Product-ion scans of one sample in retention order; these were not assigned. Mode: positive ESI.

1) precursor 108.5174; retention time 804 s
98.949 | 10000

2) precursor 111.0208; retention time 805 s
82.936 | 2016 / 97.009 | 9433 / 97.027 | 1371 / 98.008 | 4193 / 98.905 | 1451 / 100.015 | 2177 / 106.016 | 6371 / 108.905 | 1693 / 109.020 | 10000

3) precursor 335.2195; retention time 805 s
89.063 | 1003 / 91.047 | 407 / 161.970 | 596 / 169.080 | 533 / 181.065 | 753 / 184.890 | 659 / 186.075 | 753 / 201.114 | 690 / 226.948 | 533 / 242.273 | 407 / 268.122 | 470 / 288.942 | 502 / 293.205 | 659 / 320.213 | 753 / 333.163 | 815 / 333.205 | 7461 / 333.331 | 1223 / 333.352 | 1411 / 335.221 | 10000

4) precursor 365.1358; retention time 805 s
181.085 | 341 / 244.111 | 273 / 259.085 | 259 / 297.101 | 246 / 298.857 | 287 / 307.143 | 327 / 315.110 | 205 / 317.206 | 246 / 347.315 | 205 / 361.752 | 232 / 363.121 | 300 / 363.177 | 587 / 363.223 | 437 / 363.287 | 478 / 365.136 | 10000

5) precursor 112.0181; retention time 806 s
97.010 | 10000 / 98.004 | 2330 / 100.012 | 5632 / 109.009 | 2136 / 110.014 | 3397

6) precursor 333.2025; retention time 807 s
91.054 | 1923 / 150.063 | 745 / 153.003 | 337 / 180.109 | 961 / 181.970 | 721 / 196.087 | 433 / 209.049 | 457 / 240.272 | 1803 / 277.137 | 1034 / 286.724 | 1058 / 329.175 | 361 / 331.210 | 1707 / 333.200 | 10000

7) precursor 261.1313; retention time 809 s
130.130 | 410 / 145.067 | 335 / 147.139 | 354 / 152.951 | 484 / 164.960 | 484 / 169.082 | 391 / 171.000 | 503 / 175.070 | 577 / 180.945 | 242 / 188.053 | 372 / 189.091 | 242 / 189.126 | 279 / 189.188 | 372 / 193.118 | 354 / 198.954 | 745 / 202.100 | 410 / 210.994 | 559 / 219.127 | 335 / 220.038 | 503 / 220.137 | 354 / 237.998 | 540 / 240.042 | 410 / 244.106 | 298 / 245.065 | 242 / 259.119 | 447 / 261.131 | 10000

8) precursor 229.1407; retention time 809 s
90.977 | 294 / 118.967 | 336 / 146.074 | 308 / 148.069 | 518 / 148.090 | 685 / 153.144 | 322 / 154.020 | 602 / 163.962 | 615 / 167.064 | 280 / 172.091 | 392 / 187.059 | 266 / 189.104 | 252 / 211.123 | 881 / 225.931 | 671 / 229.141 | 10000

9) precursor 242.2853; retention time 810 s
101.070 | 789 / 132.960 | 888 / 141.107 | 592 / 175.032 | 691 / 202.998 | 461 / 203.093 | 428 / 209.986 | 395 / 216.117 | 658 / 226.184 | 658 / 242.286 | 10000

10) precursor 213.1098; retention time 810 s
129.070 | 2679 / 130.047 | 2858 / 130.080 | 2679 / 169.093 | 1696 / 171.187 | 1964 / 173.108 | 2142 / 179.099 | 1696 / 195.134 | 2679 / 198.118 | 1964 / 199.074 | 2233 / 213.112 | 10000

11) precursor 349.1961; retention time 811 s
167.098 | 603 / 178.058 | 553 / 219.149 | 503 / 223.093 | 402 / 249.108 | 1231 / 285.024 | 729 / 292.159 | 528 / 303.924 | 503 / 306.242 | 678 / 309.202 | 352 / 331.189 | 477 / 347.002 | 528 / 347.098 | 503 / 347.175 | 2412 / 347.219 | 503 / 347.289 | 477 / 349.198 | 10000

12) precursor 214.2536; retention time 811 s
127.057 | 925 / 145.074 | 745 / 169.085 | 519 / 173.107 | 474 / 195.132 | 519 / 214.253 | 10000

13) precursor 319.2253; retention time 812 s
105.121 | 531 / 117.102 | 845 / 133.101 | 797 / 213.113 | 338 / 226.252 | 459 / 231.143 | 555 / 234.807 | 555 / 237.136 | 676 / 249.099 | 628 / 261.143 | 362 / 280.122 | 507 / 283.177 | 580 / 303.152 | 435 / 317.125 | 773 / 319.226 | 10000

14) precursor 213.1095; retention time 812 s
130.077 | 1165 / 131.092 | 1359 / 145.048 | 1651 / 145.083 | 1214 / 147.086 | 1602 / 167.121 | 1262 / 198.109 | 971 / 213.113 | 10000

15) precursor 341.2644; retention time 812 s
107.967 | 723 / 123.114 | 786 / 129.074 | 818 / 155.141 | 723 / 211.030 | 598 / 252.086 | 692 / 271.167 | 535 / 273.104 | 723 / 280.184 | 440 / 299.108 | 660 / 301.078 | 1100 / 302.134 | 660 / 303.194 | 692 / 323.286 | 566 / 339.184 | 472 / 341.268 | 10000

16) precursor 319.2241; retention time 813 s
135.925 | 743 / 150.933 | 1152 / 196.816 | 1450 / 250.075 | 967 / 261.110 | 1561 / 287.144 | 558 / 302.257 | 706 / 303.225 | 892 / 317.140 | 1041 / 317.212 | 1821 / 319.225 | 10000

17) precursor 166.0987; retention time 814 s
85.076 | 540 / 124.086 | 3040 / 148.086 | 1349 / 166.098 | 10000

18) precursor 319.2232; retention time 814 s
89.078 | 554 / 178.094 | 466 / 184.885 | 399 / 191.013 | 510 / 202.143 | 554 / 218.080 | 377 / 247.272 | 488 / 261.110 | 887 / 262.177 | 266 / 272.084 | 443 / 283.138 | 665 / 286.139 | 488 / 317.160 | 532 / 319.221 | 10000

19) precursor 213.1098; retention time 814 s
113.092 | 732 / 130.091 | 2637 / 172.070 | 696 / 172.981 | 989 / 195.128 | 623 / 213.111 | 10000

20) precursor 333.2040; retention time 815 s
90.977 | 605 / 148.826 | 974 / 205.078 | 447 / 214.008 | 526 / 220.267 | 869 / 230.043 | 658 / 240.266 | 1053 / 241.111 | 474 / 273.060 | 447 / 281.211 | 710 / 283.081 | 605 / 292.228 | 658 / 299.121 | 579 / 314.085 | 1105 / 331.174 | 368 / 331.233 | 289 / 333.204 | 10000

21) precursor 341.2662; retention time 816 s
124.088 | 1108 / 153.126 | 942 / 216.918 | 582 / 265.113 | 637 / 268.954 | 582 / 272.982 | 748 / 275.159 | 665 / 279.166 | 665 / 281.139 | 637 / 282.241 | 637 / 296.202 | 471 / 299.842 | 305 / 301.079 | 720 / 318.031 | 776 / 325.252 | 609 / 326.252 | 554 / 339.239 | 803 / 341.265 | 10000

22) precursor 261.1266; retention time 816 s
100.948 | 5000 / 148.088 | 5347 / 154.966 | 10000 / 160.091 | 3276 / 180.984 | 5000 / 189.094 | 3621 / 194.015 | 5174 / 205.121 | 3795 / 207.258 | 6382 / 217.101 | 2070 / 221.185 | 4311 / 234.903 | 4311 / 236.836 | 3450 / 239.993 | 2759

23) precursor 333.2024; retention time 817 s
91.054 | 2751 / 108.042 | 833 / 109.034 | 555 / 153.129 | 555 / 165.114 | 757 / 173.004 | 757 / 203.031 | 530 / 221.144 | 555 / 223.117 | 682 / 240.262 | 1364 / 241.276 | 429 / 267.050 | 404 / 276.210 | 657 / 285.060 | 480 / 285.899 | 505 / 291.121 | 682 / 297.077 | 429 / 317.207 | 379 / 331.200 | 1970 / 333.204 | 10000

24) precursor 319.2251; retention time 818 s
149.090 | 812 / 158.960 | 471 / 179.101 | 864 / 196.109 | 393 / 207.087 | 786 / 247.060 | 1073 / 253.052 | 550 / 263.160 | 445 / 277.171 | 419 / 317.201 | 1073 / 319.226 | 10000

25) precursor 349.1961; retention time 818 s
140.971 | 517 / 158.084 | 608 / 179.060 | 517 / 204.980 | 729 / 263.129 | 699 / 268.061 | 699 / 291.154 | 821 / 332.199 | 608 / 333.208 | 699 / 343.300 | 334 / 347.183 | 5562 / 347.255 | 547 / 347.291 | 1064 / 349.200 | 10000

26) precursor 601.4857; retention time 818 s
164.986 | 432 / 179.000 | 856 / 180.000 | 272 / 180.982 | 578 / 183.000 | 571 / 194.995 | 1442 / 196.001 | 536 / 196.979 | 460 / 197.011 | 3218 / 197.975 | 383 / 198.006 | 446 / 198.994 | 1072 / 210.989 | 613 / 211.993 | 285 / 212.981 | 446 / 213.007 | 2625 / 214.007 | 550 / 214.986 | 898 / 216.988 | 383 / 229.001 | 1901 / 229.863 | 279 / 230.002 | 557 / 230.995 | 272 / 231.016 | 467 / 231.995 | 223 / 232.995 | 494 / 247.011 | 989 / 249.016 | 501 / 267.083 | 515 / 268.086 | 355 / 281.104 | 613 / 282.106 | 348 / 283.088 | 696 / 297.091 | 418 / 599.455 | 293 / 601.486 | 10000

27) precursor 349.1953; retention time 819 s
148.092 | 941 / 156.082 | 1035 / 171.014 | 1473 / 219.153 | 690 / 221.083 | 627 / 281.086 | 690 / 281.212 | 439 / 309.207 | 627 / 324.990 | 1066 / 347.126 | 502 / 347.179 | 4514 / 347.252 | 1254 / 349.198 | 10000

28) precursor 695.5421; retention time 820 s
115.072 | 489 / 119.091 | 459 / 212.999 | 382 / 233.183 | 642 / 248.140 | 382 / 303.206 | 520 / 311.293 | 352 / 312.213 | 413 / 317.211 | 382 / 317.253 | 367 / 410.262 | 413 / 438.497 | 765 / 439.184 | 504 / 455.314 | 581 / 479.842 | 780 / 488.998 | 520 / 503.320 | 352 / 560.553 | 382 / 605.398 | 352 / 606.311 | 352 / 611.889 | 367 / 639.101 | 367 / 649.432 | 504 / 673.789 | 367 / 674.823 | 551 / 680.439 | 367 / 680.732 | 489 / 683.611 | 367 / 691.497 | 428 / 691.717 | 367 / 691.907 | 520 / 692.475 | 1499 / 692.889 | 367 / 693.478 | 1361 / 693.529 | 2064 / 695.545 | 10000

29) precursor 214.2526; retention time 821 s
147.001 | 821 / 179.098 | 709 / 214.255 | 10000

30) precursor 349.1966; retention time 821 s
83.062 | 731 / 171.015 | 468 / 208.075 | 409 / 217.122 | 555 / 226.102 | 818 / 257.140 | 1053 / 281.103 | 789 / 282.177 | 468 / 288.937 | 439 / 301.173 | 526 / 305.070 | 526 / 318.948 | 877 / 326.939 | 497 / 331.186 | 614 / 332.381 | 673 / 337.859 | 1257 / 347.131 | 526 / 347.181 | 3684 / 347.258 | 1783 / 349.195 | 10000

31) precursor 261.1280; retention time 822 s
111.116 | 691 / 149.057 | 540 / 191.106 | 571 / 196.956 | 540 / 210.888 | 811 / 219.157 | 360 / 228.030 | 751 / 239.186 | 781 / 241.891 | 571 / 261.131 | 10000

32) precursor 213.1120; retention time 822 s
84.084 | 532 / 111.037 | 897 / 129.049 | 964 / 129.074 | 465 / 130.084 | 665 / 170.197 | 797 / 180.093 | 731 / 192.007 | 997 / 195.141 | 731 / 196.164 | 698 / 213.112 | 10000

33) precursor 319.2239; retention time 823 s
135.923 | 665 / 137.088 | 399 / 191.173 | 665 / 210.118 | 1030 / 215.113 | 532 / 218.095 | 465 / 258.958 | 532 / 266.148 | 498 / 278.771 | 764 / 286.137 | 764 / 299.163 | 731 / 317.125 | 797 / 317.202 | 631 / 317.316 | 897 / 319.222 | 10000

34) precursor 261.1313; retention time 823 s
111.119 | 1111 / 125.032 | 617 / 149.062 | 555 / 154.058 | 370 / 158.968 | 525 / 161.111 | 648 / 169.055 | 895 / 190.989 | 432 / 192.880 | 741 / 218.156 | 864 / 256.894 | 864 / 261.129 | 10000

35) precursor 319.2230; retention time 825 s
151.081 | 839 / 164.114 | 739 / 170.025 | 839 / 204.077 | 739 / 226.141 | 806 / 285.129 | 537 / 286.135 | 470 / 301.165 | 604 / 301.207 | 537 / 304.165 | 570 / 317.133 | 1074 / 317.173 | 537 / 319.223 | 10000

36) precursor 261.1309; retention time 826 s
83.046 | 742 / 101.057 | 1398 / 107.085 | 786 / 119.933 | 1135 / 165.090 | 1048 / 183.139 | 1092 / 187.005 | 1005 / 196.010 | 829 / 199.047 | 480 / 201.140 | 1048 / 203.093 | 1135 / 216.070 | 1005 / 220.881 | 961 / 239.996 | 786 / 243.144 | 1135 / 258.716 | 1092 / 259.169 | 742 / 261.132 | 10000

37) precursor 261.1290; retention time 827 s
90.976 | 586 / 138.104 | 1211 / 161.093 | 859 / 164.095 | 508 / 171.064 | 898 / 171.120 | 1211 / 180.873 | 1406 / 203.070 | 859 / 216.968 | 781 / 221.151 | 938 / 234.084 | 742 / 238.149 | 1172 / 245.060 | 742 / 251.883 | 1016 / 261.126 | 10000

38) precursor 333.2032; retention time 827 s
91.053 | 660 / 200.025 | 686 / 241.255 | 396 / 241.274 | 660 / 256.066 | 528 / 291.188 | 528 / 296.071 | 923 / 314.079 | 765 / 315.193 | 818 / 323.156 | 712 / 331.197 | 792 / 333.206 | 10000

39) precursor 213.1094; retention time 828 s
79.952 | 2806 / 130.086 | 3525 / 145.046 | 3310 / 153.143 | 1151 / 169.173 | 2159 / 172.074 | 2087 / 173.089 | 3814 / 173.118 | 1727 / 195.130 | 2446 / 196.130 | 2014 / 210.106 | 1151 / 213.109 | 10000

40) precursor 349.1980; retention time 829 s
171.009 | 1613 / 181.085 | 968 / 189.024 | 1870 / 200.982 | 1483 / 207.097 | 774 / 223.090 | 1032 / 233.100 | 1613 / 235.046 | 1741 / 239.129 | 2451 / 277.256 | 1225 / 303.195 | 2000 / 310.339 | 1483 / 313.178 | 1225 / 342.306 | 774 / 347.182 | 10000

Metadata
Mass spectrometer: maXis
Run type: blank
Dataset: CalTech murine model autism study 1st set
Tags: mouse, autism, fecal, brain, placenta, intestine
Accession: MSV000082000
